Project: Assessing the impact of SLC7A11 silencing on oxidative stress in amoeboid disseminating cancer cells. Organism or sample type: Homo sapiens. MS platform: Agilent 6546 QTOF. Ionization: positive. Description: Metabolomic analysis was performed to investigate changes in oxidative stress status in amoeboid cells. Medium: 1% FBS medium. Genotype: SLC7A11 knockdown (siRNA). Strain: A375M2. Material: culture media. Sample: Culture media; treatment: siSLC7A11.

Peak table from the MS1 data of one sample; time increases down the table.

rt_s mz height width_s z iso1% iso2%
869 248.139 3.3e4 6 - - -
869 183.115 2.8e4 6 - - -
869 257.150 2.6e4 6 - - -
869 619.296 2.4e4 6 1 23 -
869 132.093 1.5e4 6 - - -
869 320.136 1.2e4 7 - - -
869 627.642 9.5e3 130 1 58 -
870 337.116 1.0e4 6 - - -
871 316.110 8.5e3 5 - - -
875 539.146 3.6e4 6 1 28 14
875 501.190 1.3e4 6 - - -
875 1023.355 9.0e3 4 - - -
878 196.904 1.4e4 148 - - -
880 214.915 2.0e4 181 - - -
880 212.115 7.9e3 5 - - -
881 345.081 1.1e4 7 - - -
882 320.254 3.3e4 5 1 26 -
882 147.078 1.4e4 5 - - -
883 336.248 1.5e4 5 - - -
884 477.157 7.2e3 9 - - -
888 557.212 1.6e4 6 1 30 -
891 274.270 3.0e4 5 - - -
891 313.353 1.3e4 10 - - -
892 257.132 4.5e4 7 1 14 -
892 213.143 1.7e4 7 - - -
892 453.204 1.4e4 6 - - -
892 118.919 1.1e4 141 - - -
893 338.337 4.1e4 7 1 27 -
893 555.198 3.6e4 6 1 33 -
893 377.345 2.0e4 6 1 29 -
893 320.326 6.8e3 5 - - -
893 240.228 6.7e3 6 - - -
896 318.296 1.6e4 6 - - -
896 340.277 9.8e3 5 - - -
896 877.528 7.2e3 6 1 59 -
897 501.191 3.3e4 7 - - -
898 1037.571 1.4e4 7 1 58 36
898 1053.562 7.8e3 6 1 58 -
898 585.143 7.3e3 5 - - -
900 453.182 6.9e3 4 - - -
